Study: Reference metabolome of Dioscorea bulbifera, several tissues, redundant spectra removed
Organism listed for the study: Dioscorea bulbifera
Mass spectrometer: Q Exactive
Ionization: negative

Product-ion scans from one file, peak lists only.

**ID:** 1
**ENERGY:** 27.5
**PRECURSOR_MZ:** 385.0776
[223.045, 95]
[211.061, 21]
[205.035, 29]
[191.055, 51]
[191.019, 12]
[181.049, 12]
[173.045, 83]
[155.034, 6]
[149.060, 19]
[149.023, 9]
[147.029, 7]
[139.039, 6]
[137.023, 10]
[135.044, 8]
[129.018, 22]
[121.028, 6]
[111.044, 6]
[111.008, 30]
[109.028, 6]
[101.023, 6]
[93.033, 34]
[87.007, 8]
[85.028, 100]
[83.013, 8]
[75.007, 7]
[71.012, 14]
[59.012, 16]
[57.033, 18]
$$$$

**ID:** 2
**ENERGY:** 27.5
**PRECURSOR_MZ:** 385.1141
[385.113, 9]
[186.012, 4]
[185.008, 78]
[155.107, 5]
[141.018, 13]
[99.008, 25]
[97.028, 21]
[69.033, 100]
[55.018, 4]
$$$$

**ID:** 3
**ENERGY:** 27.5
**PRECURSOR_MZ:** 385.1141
[385.113, 15]
[267.072, 3]
[263.077, 19]
[155.107, 6]
[141.018, 4]
[122.032, 5]
[121.028, 100]
[113.023, 6]
[97.028, 5]
[85.028, 8]
[71.013, 9]
[69.033, 5]
[59.012, 7]
$$$$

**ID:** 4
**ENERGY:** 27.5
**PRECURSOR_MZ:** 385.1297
[385.130, 25]
[367.119, 39]
[355.213, 100]
[327.181, 13]
[323.128, 16]
[275.201, 79]
[229.087, 21]
[217.086, 11]
[203.071, 11]
[179.107, 18]
[179.034, 12]
[175.076, 19]
[167.034, 24]
[165.019, 49]
[164.011, 16]
[155.107, 11]
[153.091, 21]
[146.036, 11]
[137.096, 12]
[137.023, 69]
[125.023, 37]
[97.065, 12]
[87.044, 11]
[73.028, 19]
[71.013, 17]
[69.033, 15]
[59.013, 18]
[57.033, 15]
$$$$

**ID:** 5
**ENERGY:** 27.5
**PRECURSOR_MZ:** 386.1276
[278.311, 6]
[213.095, 100]
[195.084, 36]
[179.106, 12]
[173.044, 5]
[169.104, 32]
[150.032, 8]
[142.008, 6]
[137.023, 11]
[89.016, 4]
[59.012, 8]
$$$$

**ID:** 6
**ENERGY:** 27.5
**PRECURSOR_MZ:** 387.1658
[387.162, 18]
[345.156, 6]
[343.251, 3]
[311.106, 3]
[285.210, 3]
[217.144, 19]
[169.086, 11]
[165.091, 29]
[161.044, 5]
[153.091, 5]
[125.096, 4]
[119.034, 9]
[113.023, 14]
[111.080, 5]
[101.023, 40]
[95.013, 3]
[89.023, 23]
[87.044, 4]
[85.028, 12]
[83.013, 15]
[73.028, 44]
[71.013, 49]
[59.012, 100]
[57.033, 9]
$$$$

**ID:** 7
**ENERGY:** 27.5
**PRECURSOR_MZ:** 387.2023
[387.202, 100]
[311.104, 3]
[225.149, 17]
[207.139, 2]
[197.154, 2]
[161.045, 5]
[123.044, 2]
[119.034, 15]
[113.023, 19]
[101.023, 32]
[99.008, 4]
[95.012, 4]
[89.023, 34]
[87.008, 4]
[85.028, 15]
[83.013, 6]
[73.028, 9]
[72.992, 4]
[71.013, 47]
[59.013, 67]
[58.005, 3]
[57.033, 4]
[55.018, 3]
$$$$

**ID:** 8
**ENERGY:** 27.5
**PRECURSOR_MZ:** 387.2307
[229.986, 43]
[154.932, 38]
[123.005, 34]
[71.012, 68]
[59.012, 100]
$$$$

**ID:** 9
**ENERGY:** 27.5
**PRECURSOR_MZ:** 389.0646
[389.065, 4]
[353.087, 20]
[191.056, 23]
[179.034, 20]
[173.045, 14]
[136.047, 5]
[135.044, 100]
[134.036, 3]
[107.049, 6]
[101.023, 5]
[93.033, 5]
[89.023, 5]
[85.028, 4]
[71.012, 6]
[59.012, 12]
$$$$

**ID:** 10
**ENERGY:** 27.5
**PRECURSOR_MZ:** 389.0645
[354.091, 3]
[353.088, 31]
[191.055, 40]
[179.034, 11]
[174.048, 4]
[173.045, 100]
[155.034, 4]
[137.023, 4]
[135.044, 44]
[111.044, 5]
[107.049, 4]
[93.033, 29]
[85.028, 4]
[71.013, 4]
[67.018, 5]
[59.013, 4]
$$$$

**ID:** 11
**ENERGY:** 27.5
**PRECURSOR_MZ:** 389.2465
[241.174, 22]
[232.122, 23]
[229.851, 24]
[173.156, 19]
[159.964, 19]
[152.995, 100]
[152.095, 17]
[59.012, 73]
$$$$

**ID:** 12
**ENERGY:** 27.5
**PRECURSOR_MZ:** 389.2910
[253.217, 11]
[152.995, 33]
[102.986, 4]
[100.886, 4]
[100.104, 5]
[59.013, 100]
$$$$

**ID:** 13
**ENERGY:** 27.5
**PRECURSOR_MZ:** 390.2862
[211.206, 13]
[98.023, 3]
[59.013, 100]
$$$$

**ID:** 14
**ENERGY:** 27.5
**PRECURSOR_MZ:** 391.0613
[353.088, 27]
[191.055, 42]
[179.034, 10]
[175.050, 4]
[174.048, 6]
[173.045, 100]
[155.034, 4]
[137.023, 4]
[136.048, 3]
[135.044, 39]
[111.044, 5]
[101.023, 3]
[93.033, 23]
[85.028, 5]
[71.013, 7]
[67.018, 4]
[59.013, 18]
$$$$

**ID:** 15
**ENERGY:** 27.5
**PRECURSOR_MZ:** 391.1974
[349.187, 27]
[331.176, 4]
[161.045, 13]
[143.107, 6]
[141.091, 21]
[119.034, 4]
[113.023, 13]
[111.008, 7]
[101.023, 26]
[99.008, 4]
[89.023, 12]
[87.008, 9]
[85.028, 13]
[83.012, 7]
[73.028, 16]
[71.013, 36]
[59.013, 100]
$$$$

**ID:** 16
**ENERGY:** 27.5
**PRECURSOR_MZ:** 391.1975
[59.013, 100]
$$$$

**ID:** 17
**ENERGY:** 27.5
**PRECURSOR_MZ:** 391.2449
[354.099, 3]
[293.211, 4]
[61.987, 100]
[59.012, 5]
$$$$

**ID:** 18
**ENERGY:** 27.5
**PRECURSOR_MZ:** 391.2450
[61.987, 100]
$$$$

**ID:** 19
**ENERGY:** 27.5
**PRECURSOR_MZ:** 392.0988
[392.099, 21]
[219.048, 6]
[218.045, 100]
[212.055, 5]
[200.035, 12]
[191.055, 32]
[191.035, 5]
[178.026, 4]
[174.056, 28]
[173.045, 83]
[155.034, 4]
[147.044, 48]
[137.023, 6]
[135.044, 4]
[133.028, 5]
[119.049, 4]
[111.044, 4]
[93.033, 23]
[85.028, 6]
[69.946, 7]
[67.017, 3]
[59.012, 4]
$$$$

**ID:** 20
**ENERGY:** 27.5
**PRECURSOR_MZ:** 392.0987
[392.099, 24]
[219.049, 7]
[218.045, 100]
[212.056, 7]
[200.035, 14]
[191.055, 24]
[191.035, 5]
[174.056, 28]
[173.045, 69]
[147.044, 30]
[137.023, 4]
[135.044, 4]
[93.033, 12]
$$$$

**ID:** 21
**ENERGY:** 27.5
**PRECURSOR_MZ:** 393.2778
[274.121, 70]
[261.966, 100]
[178.870, 76]
[170.912, 73]
[76.061, 67]
$$$$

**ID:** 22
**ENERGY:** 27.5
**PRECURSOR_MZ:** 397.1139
[223.061, 15]
[174.048, 5]
[173.045, 100]
[164.047, 9]
[155.034, 4]
[149.023, 25]
[137.023, 6]
[121.028, 5]
[111.044, 6]
[93.033, 40]
[71.013, 4]
[67.018, 8]
$$$$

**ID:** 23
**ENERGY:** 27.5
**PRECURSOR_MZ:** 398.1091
[194.045, 11]
[192.066, 10]
[164.071, 14]
[151.059, 4]
[150.055, 83]
[118.065, 4]
[107.068, 4]
[106.065, 100]
[59.012, 3]
$$$$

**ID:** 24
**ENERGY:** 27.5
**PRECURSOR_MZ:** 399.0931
[223.045, 20]
[205.035, 28]
[193.050, 8]
[134.036, 11]
[129.018, 45]
[111.008, 29]
[101.023, 3]
[86.031, 3]
[85.028, 100]
[83.013, 8]
[71.012, 7]
[57.033, 16]
[55.017, 4]
$$$$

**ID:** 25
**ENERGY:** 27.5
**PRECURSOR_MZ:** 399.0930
[223.045, 40]
[205.035, 32]
[193.049, 8]
[134.036, 12]
[129.018, 46]
[111.008, 29]
[101.023, 6]
[85.028, 100]
[83.013, 12]
[75.008, 4]
[71.013, 4]
[59.012, 4]
[57.033, 14]
$$$$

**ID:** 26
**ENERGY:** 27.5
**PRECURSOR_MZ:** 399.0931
[223.045, 18]
[205.035, 24]
[193.050, 8]
[173.045, 3]
[134.036, 11]
[129.018, 35]
[111.008, 28]
[101.023, 4]
[85.028, 100]
[83.013, 10]
[71.012, 6]
[57.033, 18]
[55.018, 3]
$$$$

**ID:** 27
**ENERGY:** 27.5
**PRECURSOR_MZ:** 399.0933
[224.048, 5]
[223.046, 100]
[205.035, 34]
[193.050, 4]
[134.036, 10]
[129.018, 33]
[111.008, 31]
[101.023, 6]
[85.028, 83]
[83.013, 6]
[71.012, 9]
[61.987, 36]
[59.013, 6]
[57.033, 13]
$$$$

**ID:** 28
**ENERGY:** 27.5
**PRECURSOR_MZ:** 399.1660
[399.166, 57]
[251.113, 16]
[220.105, 8]
[219.102, 100]
[176.116, 5]
[175.112, 87]
[173.096, 11]
[161.092, 3]
[161.045, 6]
[160.089, 52]
[159.080, 5]
[145.065, 7]
[133.101, 5]
[119.034, 9]
[113.023, 12]
[101.023, 19]
[95.013, 3]
[93.070, 3]
[89.023, 26]
[85.028, 11]
[83.049, 4]
[83.013, 3]
[72.992, 4]
[71.013, 35]
[59.013, 62]
[58.005, 4]
$$$$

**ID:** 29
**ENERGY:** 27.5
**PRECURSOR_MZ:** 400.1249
[400.125, 3]
[238.072, 6]
[196.061, 45]
[194.082, 10]
[166.086, 20]
[153.074, 4]
[152.071, 81]
[120.081, 4]
[109.084, 3]
[108.081, 100]
[59.013, 5]
$$$$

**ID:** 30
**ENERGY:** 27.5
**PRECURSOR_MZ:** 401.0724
[401.073, 9]
[303.282, 6]
[227.020, 11]
[209.009, 18]
[192.059, 6]
[191.056, 82]
[190.998, 8]
[183.029, 14]
[174.048, 7]
[173.045, 100]
[165.018, 15]
[155.034, 11]
[153.019, 26]
[151.039, 8]
[139.039, 6]
[137.023, 31]
[121.028, 11]
[111.044, 20]
[109.028, 32]
[95.049, 5]
[93.033, 47]
[87.007, 11]
[85.028, 16]
[83.049, 12]
[81.034, 11]
[72.992, 17]
[71.013, 12]
[59.012, 16]
$$$$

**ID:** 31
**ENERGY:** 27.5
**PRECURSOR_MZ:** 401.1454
[281.094, 3]
[239.092, 3]
[221.082, 5]
[198.084, 5]
[197.081, 90]
[195.102, 3]
[191.056, 5]
[177.091, 3]
[173.045, 5]
[154.095, 5]
[153.091, 100]
[137.024, 3]
[135.081, 12]
[135.044, 3]
[133.101, 6]
[125.023, 5]
[113.023, 5]
[101.023, 10]
[97.028, 4]
[85.028, 5]
[83.013, 5]
[73.028, 25]
[71.013, 12]
[69.033, 4]
[59.013, 28]
$$$$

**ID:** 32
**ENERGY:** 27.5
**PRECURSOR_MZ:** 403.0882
[195.029, 5]
[193.013, 15]
[191.056, 100]
[173.045, 37]
[167.034, 31]
[151.039, 6]
[149.023, 21]
[145.922, 5]
[139.039, 19]
[137.023, 35]
[123.044, 18]
[123.008, 5]
[121.028, 19]
[111.044, 7]
[109.028, 5]
[105.033, 6]
[95.049, 10]
[93.033, 26]
[87.007, 5]
[85.028, 21]
[72.992, 31]
[71.013, 7]
[59.013, 42]
$$$$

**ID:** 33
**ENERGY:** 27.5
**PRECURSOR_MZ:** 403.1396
[59.013, 100]
$$$$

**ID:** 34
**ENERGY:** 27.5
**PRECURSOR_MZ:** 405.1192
[405.119, 15]
[297.061, 18]
[285.077, 5]
[244.070, 5]
[243.066, 55]
[242.058, 100]
[197.060, 5]
[177.018, 12]
[163.039, 10]
[153.018, 16]
[152.008, 4]
[151.003, 74]
[149.023, 5]
[137.024, 4]
[136.016, 6]
[135.044, 4]
[125.023, 75]
[123.008, 13]
[121.029, 6]
[109.029, 6]
[108.021, 10]
[107.013, 51]
[97.028, 36]
[95.013, 7]
[81.033, 3]
[79.018, 16]
[69.033, 64]
[59.012, 8]
$$$$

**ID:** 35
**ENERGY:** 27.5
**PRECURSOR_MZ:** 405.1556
[244.106, 8]
[243.102, 100]
[228.076, 3]
[227.071, 29]
[71.013, 4]
[59.012, 5]
$$$$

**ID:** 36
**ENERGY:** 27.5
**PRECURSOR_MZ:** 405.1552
[244.106, 9]
[243.102, 100]
[228.077, 4]
[227.071, 27]
[71.013, 5]
[59.013, 6]
$$$$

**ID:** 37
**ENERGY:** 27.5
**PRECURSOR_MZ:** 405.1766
[179.055, 3]
[125.023, 28]
[119.034, 4]
[113.023, 8]
[101.023, 18]
[99.044, 86]
[89.023, 13]
[85.028, 4]
[71.013, 11]
[59.013, 100]
[57.033, 99]
$$$$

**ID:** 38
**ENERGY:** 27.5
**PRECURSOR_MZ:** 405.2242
[61.987, 100]
$$$$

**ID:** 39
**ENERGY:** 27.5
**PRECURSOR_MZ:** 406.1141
[275.092, 10]
[135.044, 3]
[134.036, 5]
[71.012, 5]
[62.020, 3]
[61.987, 34]
[61.017, 24]
[60.016, 17]
[59.013, 100]
$$$$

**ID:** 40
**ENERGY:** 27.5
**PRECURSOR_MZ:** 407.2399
[61.987, 100]
$$$$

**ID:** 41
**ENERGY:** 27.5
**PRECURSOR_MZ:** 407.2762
[61.987, 100]
$$$$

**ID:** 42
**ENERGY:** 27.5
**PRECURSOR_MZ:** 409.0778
[223.061, 4]
[185.008, 36]
[149.023, 4]
[141.018, 5]
[99.008, 25]
[97.028, 19]
[69.033, 100]
[59.013, 9]
[55.018, 3]
$$$$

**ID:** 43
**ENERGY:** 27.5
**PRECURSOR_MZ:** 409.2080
[349.186, 15]
[308.180, 3]
[307.176, 27]
[289.166, 5]
[225.077, 10]
[185.009, 14]
[173.045, 4]
[165.055, 10]
[161.045, 4]
[135.044, 3]
[113.023, 6]
[101.023, 11]
[99.007, 10]
[97.028, 5]
[89.023, 4]
[85.028, 6]
[73.028, 4]
[71.013, 13]
[69.033, 22]
[59.013, 100]
$$$$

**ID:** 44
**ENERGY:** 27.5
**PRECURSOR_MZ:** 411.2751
[70.098, 4]
[70.094, 7]
[59.013, 100]
$$$$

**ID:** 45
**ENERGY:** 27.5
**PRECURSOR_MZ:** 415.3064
[316.634, 10]
[256.108, 9]
[207.596, 9]
[198.604, 10]
[170.475, 9]
[118.579, 8]
[98.199, 13]
[80.410, 9]
[71.241, 9]
[69.714, 15]
[69.710, 37]
[59.013, 100]
$$$$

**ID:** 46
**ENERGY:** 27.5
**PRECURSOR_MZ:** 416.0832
[373.180, 9]
[355.177, 17]
[353.086, 34]
[237.114, 11]
[225.003, 13]
[193.123, 48]
[191.055, 73]
[191.019, 14]
[179.034, 45]
[173.045, 80]
[153.018, 12]
[137.023, 19]
[135.044, 42]
[125.023, 16]
[121.029, 9]
[113.023, 27]
[111.008, 15]
[109.029, 13]
[101.023, 46]
[93.033, 31]
[89.023, 26]
[87.007, 13]
[85.028, 100]
[73.028, 19]
[72.992, 20]
[71.013, 74]
[59.013, 62]
[57.033, 10]
$$$$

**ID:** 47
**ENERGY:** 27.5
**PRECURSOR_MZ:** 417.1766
[417.176, 100]
[355.176, 2]
[237.112, 3]
[211.133, 3]
[193.123, 14]
[175.112, 2]
[125.060, 2]
[125.024, 1]
[119.034, 4]
[113.023, 8]
[111.008, 1]
[101.023, 20]
[99.007, 2]
[95.013, 2]
[89.023, 10]
[87.007, 2]
[86.000, 1]
[85.028, 10]
[83.013, 4]
[73.028, 5]
[72.992, 2]
[71.013, 23]
[70.060, 2]
[70.056, 1]
[59.013, 24]
[58.005, 1]
[57.033, 1]
[55.018, 3]
$$$$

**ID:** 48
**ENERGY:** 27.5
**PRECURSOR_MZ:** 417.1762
[417.176, 100]
[373.186, 2]
[373.078, 2]
[355.176, 4]
[341.108, 2]
[237.113, 3]
[211.133, 2]
[193.123, 13]
[191.055, 4]
[175.112, 2]
[168.005, 2]
[125.023, 2]
[119.034, 4]
[113.023, 8]
[101.023, 16]
[99.007, 2]
[95.013, 2]
[89.023, 8]
[87.007, 2]
[85.028, 12]
[83.012, 4]
[75.007, 9]
[73.028, 6]
[71.012, 21]
[70.017, 3]
[59.012, 22]
[57.033, 3]
[55.017, 2]
$$$$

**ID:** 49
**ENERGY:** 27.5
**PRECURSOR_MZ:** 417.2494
[417.249, 22]
[255.196, 8]
[179.055, 9]
[161.045, 28]
[159.029, 5]
[143.034, 7]
[131.034, 3]
[119.034, 30]
[113.023, 40]
[101.023, 70]
[99.008, 7]
[95.013, 6]
[89.023, 64]
[87.008, 4]
[85.028, 30]
[83.013, 8]
[73.028, 17]
[72.992, 7]
[71.013, 100]
[59.013, 92]
[58.005, 5]
[57.033, 4]
[55.018, 3]
$$$$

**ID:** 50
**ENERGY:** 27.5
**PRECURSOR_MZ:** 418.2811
[359.263, 14]
[358.260, 100]
[331.269, 11]
[330.265, 72]
[197.190, 7]
[190.213, 4]
[114.055, 10]
[112.039, 10]
[98.024, 26]
[96.044, 26]
[94.029, 4]
[84.044, 76]
[73.028, 7]
[70.029, 9]
[66.034, 85]
[61.987, 16]
[59.013, 84]
$$$$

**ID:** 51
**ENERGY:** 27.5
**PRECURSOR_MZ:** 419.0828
[419.081, 9]
[401.072, 8]
[245.030, 12]
[227.019, 20]
[209.008, 11]
[201.040, 14]
[191.055, 100]
[183.029, 28]
[173.045, 58]
[165.019, 13]
[157.049, 9]
[155.034, 12]
[153.018, 14]
[139.039, 23]
[139.003, 8]
[137.024, 25]
[125.023, 8]
[111.044, 25]
[109.029, 21]
[95.049, 12]
[93.033, 24]
[87.007, 9]
[85.028, 20]
[83.049, 10]
[71.013, 13]
[69.951, 11]
[69.947, 13]
[59.012, 11]
$$$$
